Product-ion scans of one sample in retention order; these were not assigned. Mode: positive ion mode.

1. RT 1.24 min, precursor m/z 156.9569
116.004;100,106.998;53,146.006;42,107.999;27,137.000;24,147.003;22,97.994;22,125.009;20,124.974;19,133.981;19

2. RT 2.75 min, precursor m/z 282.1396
264.137;100,236.140;58,209.080;54,265.142;48,254.153;45,236.111;36,269.921;35,149.141;34,159.068;34,208.115;33

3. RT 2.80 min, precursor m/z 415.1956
219.101;100,237.112;18,232.095;14,175.104;12,168.153;11,197.977;11,253.091;11,209.122;11,337.193;10,222.963;10

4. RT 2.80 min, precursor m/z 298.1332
219.099;100,237.110;26,194.096;21,220.102;16,270.146;11,212.113;9,257.247;9,91.055;9,182.081;9,293.001;9

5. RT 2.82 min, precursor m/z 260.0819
219.099;100,228.061;41,220.102;7,229.068;7,227.078;6,237.103;5,258.112;4,193.087;3,214.100;3,173.014;3

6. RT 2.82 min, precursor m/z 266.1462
248.144;100,181.089;52,182.096;38,220.112;38,194.099;35,195.102;29,207.105;15,196.115;13,250.150;12,248.110;11

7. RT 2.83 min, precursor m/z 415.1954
219.099;100,220.102;26,237.107;14,232.096;12,345.992;11,143.072;11,349.135;9,174.108;9,220.933;9,291.052;9

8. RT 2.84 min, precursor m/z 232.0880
171.065;100,172.068;36,211.101;33,167.037;32,191.088;32,105.074;30,155.064;30,211.066;30,168.060;29,142.077;28

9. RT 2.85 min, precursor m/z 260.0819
219.099;100,228.064;60,237.109;15,220.102;8,258.111;8,177.038;7,204.093;7,250.167;7,173.035;6,224.076;6

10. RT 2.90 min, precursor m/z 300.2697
220.102;100,219.100;94,298.143;35,237.109;31,235.168;29,240.987;29,270.141;29,180.064;25,143.081;23,209.090;23

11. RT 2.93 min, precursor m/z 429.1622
232.094;100,233.098;30,197.115;8,217.107;7,245.064;6,209.047;6,179.048;5,165.052;5,173.137;5,331.225;5

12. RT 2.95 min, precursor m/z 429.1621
232.093;100,165.070;10,219.113;10,231.090;10,388.663;9,411.179;9,249.147;8,208.043;8,265.113;8,311.296;8

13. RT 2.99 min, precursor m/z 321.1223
162.972;100,319.231;45,240.985;39,219.100;39,242.114;38,195.061;38,305.173;33,319.152;33,159.125;30,289.190;28

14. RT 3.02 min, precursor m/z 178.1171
105.070;100,122.096;40,101.003;24,133.997;17,103.052;13,98.973;11,156.055;11,115.990;10,115.057;10,161.100;9

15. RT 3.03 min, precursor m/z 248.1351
220.112;100,220.143;84,176.006;73,184.004;71,184.076;68,246.152;68,186.917;67,215.125;67,147.083;64,162.054;64

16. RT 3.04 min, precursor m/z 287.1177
285.129;100,209.114;93,215.145;61,247.083;59,166.049;57,285.184;56,254.163;55,109.071;48,248.133;48,233.113;46

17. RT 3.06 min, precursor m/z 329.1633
327.154;100,287.126;8,175.069;7,146.066;7,207.057;6,171.115;6,293.181;5,303.310;5,131.094;5,224.968;4

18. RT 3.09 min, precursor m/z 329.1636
327.158;100,236.136;6,287.122;6,327.208;5,175.070;5,241.140;5,295.281;5,165.091;5,241.096;4,327.110;4

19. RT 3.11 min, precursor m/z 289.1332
287.122;100,229.122;36,149.059;35,109.061;34,260.197;34,257.126;33,233.117;30,271.169;28,253.159;27,117.025;26

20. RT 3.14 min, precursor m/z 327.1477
228.144;100,249.151;94,325.144;93,309.141;78,193.109;74,213.101;74,255.108;69,264.150;67,293.069;67,209.234;66

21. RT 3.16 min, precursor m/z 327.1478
189.132;100,325.171;89,269.113;82,131.082;72,293.176;68,283.167;63,289.180;63,267.156;60,286.276;60,307.172;60

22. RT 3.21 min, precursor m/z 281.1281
279.157;100,145.101;47,219.139;44,279.186;41,279.114;39,161.057;36,133.106;33,194.098;32,152.075;31,163.046;30

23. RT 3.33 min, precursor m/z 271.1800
144.092;100,187.162;94,238.018;89,105.071;88,131.084;88,225.087;86,141.069;85,254.127;85,195.120;83,195.100;79

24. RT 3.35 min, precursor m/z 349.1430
347.183;100,207.101;32,171.120;19,247.132;19,347.143;18,173.103;16,333.206;16,301.179;16,303.162;16,209.109;15

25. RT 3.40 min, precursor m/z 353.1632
351.213;100,195.096;77,155.104;60,351.152;60,351.180;60,295.130;53,275.129;52,277.200;52,197.093;51,277.141;48

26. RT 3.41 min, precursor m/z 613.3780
228.158;100,176.107;92,255.146;86,304.194;79,256.132;66,341.250;58,281.217;51,313.245;50,177.022;39,311.188;37

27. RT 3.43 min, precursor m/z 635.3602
522.296;100,523.306;72,304.190;71,377.209;44,607.304;38,331.194;34,619.415;33,418.208;33,329.170;32,281.134;30

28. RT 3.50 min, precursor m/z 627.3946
100.112;100,327.265;53,333.200;49,256.131;45,625.348;42,452.310;41,155.106;35,419.704;33,475.739;33,243.183;32

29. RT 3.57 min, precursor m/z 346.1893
260.136;100,165.052;47,207.096;45,262.154;45,332.194;42,303.156;42,206.115;35,219.122;24,187.072;23,261.140;22

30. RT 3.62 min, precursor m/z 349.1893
262.153;100,165.052;74,347.182;39,247.130;37,332.195;36,331.191;32,303.154;31,203.138;21,133.061;21,263.156;20

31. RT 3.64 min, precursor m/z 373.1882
327.156;100,286.153;68,191.067;49,295.185;31,371.184;31,355.189;28,227.142;28,231.101;27,328.163;24,229.121;22

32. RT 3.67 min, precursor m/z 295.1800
277.178;100,263.163;50,277.218;26,151.112;24,293.241;19,279.230;17,237.224;17,169.127;16,145.100;16,219.100;16

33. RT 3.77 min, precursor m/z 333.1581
315.193;100,331.186;61,159.116;42,219.135;38,237.177;32,247.133;31,213.125;29,163.108;27,297.176;27,217.115;26

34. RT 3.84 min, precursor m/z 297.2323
295.188;100,295.224;68,277.218;13,219.099;12,183.140;11,257.248;11,253.176;10,166.044;9,241.117;9,228.069;9

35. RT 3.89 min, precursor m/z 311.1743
221.152;100,137.021;49,261.141;41,263.157;35,291.197;34,237.114;32,279.157;30,209.113;25,309.131;25,293.170;22

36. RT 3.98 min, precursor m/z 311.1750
221.150;100,137.020;56,239.160;27,261.146;18,263.163;13,279.154;11,222.152;10,151.035;8,280.162;8,165.130;7

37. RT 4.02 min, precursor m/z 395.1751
360.253;100,293.134;86,232.113;81,366.084;78,121.064;76,241.157;71,365.004;71,257.168;67,265.074;65,155.004;62

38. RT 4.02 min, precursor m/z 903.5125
615.341;100,616.342;35,140.986;17,295.122;15,277.113;14,313.131;12,617.348;12,253.143;11,471.244;11,296.120;10

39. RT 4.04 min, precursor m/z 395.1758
315.191;100,379.198;82,393.224;58,135.868;55,175.080;52,155.067;49,179.069;45,311.194;45,393.263;45,291.122;43

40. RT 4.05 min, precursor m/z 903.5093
615.338;100,140.985;43,616.342;38,269.139;29,277.111;23,617.341;20,158.997;18,295.116;17,251.131;14,301.168;13

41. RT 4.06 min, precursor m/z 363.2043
345.203;100,346.207;42,333.188;20,287.163;17,361.235;17,242.073;15,301.113;15,145.004;15,155.089;14,277.113;14

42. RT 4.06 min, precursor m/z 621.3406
333.165;100,315.152;27,159.001;20,271.163;17,293.173;16,239.135;9,301.136;9,334.167;9,615.343;8,323.229;7

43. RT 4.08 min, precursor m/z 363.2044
345.204;100,346.205;30,287.162;19,318.185;15,276.170;15,225.114;10,317.172;10,347.205;9,251.166;8,196.102;8

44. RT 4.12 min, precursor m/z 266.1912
177.129;100,247.170;32,135.082;27,143.091;23,149.096;22,152.097;21,137.096;20,161.099;20,242.015;20,167.176;19

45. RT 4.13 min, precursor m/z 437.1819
434.228;100,357.191;92,434.312;82,364.104;81,435.260;75,305.007;70,295.164;69,171.116;66,268.204;66,299.164;66

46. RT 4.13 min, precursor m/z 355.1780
295.188;100,275.165;96,297.149;88,207.099;41,267.160;36,277.155;36,353.221;35,162.977;34,109.109;34,119.086;32

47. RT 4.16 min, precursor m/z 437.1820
279.204;100,269.207;71,134.101;68,193.120;63,190.120;61,152.104;60,315.160;57,367.194;55,266.702;54,329.073;54

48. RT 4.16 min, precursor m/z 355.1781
353.267;100,295.166;50,297.145;38,285.129;36,198.143;30,273.201;30,294.157;30,120.028;29,212.160;28,194.972;27

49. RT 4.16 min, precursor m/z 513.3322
269.208;100,270.209;16,266.201;13,285.136;5,189.114;3,235.097;3,389.815;3,267.129;3,389.308;2,239.174;2

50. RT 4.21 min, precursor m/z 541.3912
269.207;100,295.186;40,270.211;18,296.188;14,251.159;10,336.937;8,489.980;8,199.144;8,465.803;8,397.035;7

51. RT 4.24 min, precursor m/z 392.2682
360.252;100,137.061;43,361.256;26,154.088;15,334.665;13,342.239;13,137.103;12,362.255;12,223.082;11,193.024;10

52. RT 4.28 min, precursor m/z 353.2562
288.923;100,300.067;91,140.161;88,333.679;78,266.193;75,267.976;75,295.177;75,185.101;74,347.233;71,261.145;70

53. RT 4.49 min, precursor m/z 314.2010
235.031;100,298.180;100,299.202;99,304.225;84,235.091;82,267.026;79,180.040;74,248.918;73,100.073;71,147.123;70

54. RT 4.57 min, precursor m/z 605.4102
314.208;100,315.210;26,312.199;10,413.033;9,186.917;7,531.239;7,393.038;6,368.174;6,392.963;6,331.018;6

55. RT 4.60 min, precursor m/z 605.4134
314.207;100,315.213;38,375.120;10,243.016;8,585.003;8,602.349;8,270.117;8,169.047;7,304.173;7,355.185;7

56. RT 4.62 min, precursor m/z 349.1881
341.168;100,269.214;91,200.999;87,289.197;85,307.044;67,157.890;65,217.164;65,309.175;65,209.145;63,347.073;62

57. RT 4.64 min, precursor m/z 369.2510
289.176;100,295.190;86,351.252;24,296.193;23,267.159;22,292.224;21,254.181;19,283.188;16,291.159;14,293.169;13

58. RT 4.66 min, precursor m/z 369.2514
295.187;100,289.177;85,290.180;36,296.188;29,351.254;26,352.253;21,254.184;18,283.186;18,367.189;15,341.155;13

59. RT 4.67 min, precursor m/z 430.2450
397.257;100,260.197;61,367.245;61,398.262;49,201.075;45,366.246;39,382.227;38,148.070;36,305.235;32,326.156;30

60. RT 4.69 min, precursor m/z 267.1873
249.184;100,179.142;41,139.112;18,203.180;14,231.172;14,187.105;14,151.108;12,121.064;10,163.112;10,207.148;9

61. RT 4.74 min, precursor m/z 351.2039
349.197;100,251.125;19,342.906;9,253.172;8,143.089;8,237.920;7,319.224;7,109.103;7,187.148;6,226.903;6

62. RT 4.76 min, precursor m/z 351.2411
349.199;100,222.124;21,176.132;15,335.178;15,248.969;15,252.127;15,289.190;15,349.270;14,290.186;13,178.962;13

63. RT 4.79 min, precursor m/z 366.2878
289.176;100,295.189;65,351.251;33,290.179;24,193.162;16,282.073;16,211.098;15,225.150;15,263.173;15,283.187;15

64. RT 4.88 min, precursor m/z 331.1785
246.148;100,253.176;70,329.177;41,327.206;36,274.753;33,316.223;33,269.290;29,288.943;29,205.149;27,283.153;27

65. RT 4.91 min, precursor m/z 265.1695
249.185;100,179.143;51,151.112;49,149.096;42,123.078;38,127.114;36,107.085;32,231.173;32,167.104;31,152.962;27

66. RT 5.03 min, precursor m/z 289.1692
287.161;100,135.059;8,272.241;8,192.181;8,268.228;7,163.008;7,234.061;7,166.053;6,215.043;6,201.089;6

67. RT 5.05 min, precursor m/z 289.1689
287.161;100,287.315;40,203.053;23,134.049;22,195.011;21,265.123;21,269.951;21,258.067;20,167.019;20,191.090;20

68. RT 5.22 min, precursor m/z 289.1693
240.915;100,287.317;94,242.126;77,197.121;74,279.950;74,269.156;73,264.905;71,198.083;70,235.168;70,115.964;68

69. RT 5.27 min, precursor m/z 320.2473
318.240;100,298.948;34,299.902;30,195.075;27,272.080;27,186.047;25,179.064;24,263.148;24,240.988;23,138.854;23

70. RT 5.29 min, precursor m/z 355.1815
325.182;100,326.181;45,353.271;22,245.227;20,261.175;16,295.992;15,312.389;14,230.938;14,353.173;13,334.187;13

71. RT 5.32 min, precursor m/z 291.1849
289.176;100,289.137;42,287.108;22,279.151;22,211.124;20,276.231;19,258.041;19,221.189;18,149.093;18,231.165;16

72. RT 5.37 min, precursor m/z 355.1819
325.179;100,326.182;15,149.056;7,261.179;6,327.177;4,292.196;3

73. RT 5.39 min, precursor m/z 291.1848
289.177;100,275.204;52,185.137;44,289.118;41,170.024;39,160.141;37,248.215;35,109.098;32,249.188;31,177.055;30

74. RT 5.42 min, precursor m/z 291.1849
289.176;100,289.137;14,252.151;12,219.174;11,153.127;9,121.105;9,145.107;9,205.111;8,275.205;8,289.217;8

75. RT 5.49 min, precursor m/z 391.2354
373.236;100,291.191;42,374.232;38,325.166;23,196.127;18,322.117;18,277.184;17,375.234;17,281.190;15,265.142;14

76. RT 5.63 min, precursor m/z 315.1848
313.171;100,161.993;64,265.132;58,101.039;52,261.103;51,233.906;50,268.115;49,230.887;48,313.236;47,119.086;46

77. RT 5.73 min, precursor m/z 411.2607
309.166;100,268.163;57,156.039;39,169.048;30,393.257;29,269.178;25,267.156;23,370.879;19,315.199;18,211.091;18

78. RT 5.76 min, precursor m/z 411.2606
309.167;100,393.260;59,310.172;40,169.047;33,156.040;27,268.159;22,251.187;15,313.183;14,311.167;12,267.146;12

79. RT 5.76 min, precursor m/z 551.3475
313.168;100,295.157;72,263.130;66,281.141;40,331.178;29,296.161;24,299.152;22,314.171;20,282.145;10,264.133;10

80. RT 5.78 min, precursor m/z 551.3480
313.168;100,263.132;96,295.158;95,281.142;85,331.179;30,299.153;22,314.170;19,296.162;17,264.133;14,282.145;11

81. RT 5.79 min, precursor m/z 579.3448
301.175;100,320.226;66,280.195;55,279.191;46,319.222;37,321.136;33,302.177;23,321.224;21,322.180;19,302.220;19

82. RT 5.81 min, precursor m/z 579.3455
301.175;100,279.193;68,320.227;52,280.198;33,319.225;33,321.183;30,321.127;18,537.393;17,281.197;13,322.134;11

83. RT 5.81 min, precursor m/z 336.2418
206.116;100,318.242;15,151.095;12,301.172;8,225.185;7,281.148;7,265.250;6,183.076;6,320.241;5,317.182;5

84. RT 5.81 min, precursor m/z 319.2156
301.215;100,287.167;38,317.205;36,305.170;29,241.093;22,316.197;22,301.065;21,173.035;21,185.058;20,280.196;20

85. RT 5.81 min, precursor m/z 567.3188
279.104;100,297.115;73,535.308;48,329.140;42,280.109;36,311.132;34,536.312;28,298.121;23,565.342;18,233.102;16

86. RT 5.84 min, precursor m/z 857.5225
301.176;100,302.178;20,579.362;6,303.183;3,580.369;3,573.339;3,301.227;2,377.128;2,295.155;2,597.393;2

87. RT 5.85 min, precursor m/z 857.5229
301.174;100,579.360;18,302.180;18,580.363;6,599.293;3,600.310;3,578.337;2,855.507;2,581.436;2,342.206;2

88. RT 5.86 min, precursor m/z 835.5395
301.175;100,579.361;48,580.364;18,302.177;17,581.364;4,303.182;2,575.355;1

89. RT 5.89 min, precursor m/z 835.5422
579.360;100,301.175;97,580.363;24,302.178;18,581.371;7,576.352;3,303.183;2,575.345;2,577.339;2,578.325;2

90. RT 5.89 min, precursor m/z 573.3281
279.193;100,319.224;75,317.149;49,319.133;39,315.192;28,320.235;22,316.192;20,318.241;19,571.328;16,321.180;16

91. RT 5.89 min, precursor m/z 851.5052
301.173;100,573.343;81,574.348;40,313.165;28,579.366;28,337.177;16,845.520;14,478.228;13,591.407;13,314.171;12

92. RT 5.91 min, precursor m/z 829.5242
573.343;100,574.344;39,579.363;15,301.172;12,575.349;6,577.343;4,827.442;4,355.218;4,452.302;4,331.130;4

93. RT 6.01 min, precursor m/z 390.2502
279.193;100,280.199;23,300.154;9,351.194;9,117.120;9,353.271;9,173.030;8,379.125;8,168.990;8,388.263;8

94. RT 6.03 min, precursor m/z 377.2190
279.192;100,301.174;53,280.197;27,344.266;25,345.261;22,295.156;16,281.133;15,365.171;13,151.033;11,296.166;11

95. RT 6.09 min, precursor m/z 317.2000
315.190;100,287.161;29,305.175;18,269.147;17,313.169;12,249.103;12,284.175;10,249.156;10,269.100;9,257.149;9

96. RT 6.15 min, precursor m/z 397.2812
317.210;100,113.019;66,197.112;63,254.181;61,295.184;55,379.283;45,311.215;41,352.317;38,247.163;37,283.198;36

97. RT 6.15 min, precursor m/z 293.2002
277.215;100,179.141;70,135.116;24,121.101;22,278.217;17,273.219;16,163.117;15,281.144;14,235.168;14,95.050;11

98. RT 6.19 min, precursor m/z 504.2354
301.171;100,437.149;98,376.729;87,301.223;83,437.285;78,337.144;77,468.276;77,501.259;75,280.200;74,281.210;70

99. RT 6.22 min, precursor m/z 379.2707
377.230;100,279.191;58,313.166;28,295.158;20,359.178;16,280.193;14,377.181;10,314.169;8,301.176;8,331.178;8

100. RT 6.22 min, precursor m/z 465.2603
426.352;100,397.293;90,409.451;81,287.139;77,379.287;77,437.142;73,339.132;70,263.134;67,292.234;66,274.162;64

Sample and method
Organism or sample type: Cyanobacteria
MS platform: maXis
Preparation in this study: Cyanobacterial extracts fractionated in 96-well plates, analyzed by LC-ESI-qToF MS/MS on a maXis instrument.
Method: LC-ESI-qToF MS/MS, maXis
Data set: Cyanobacteria
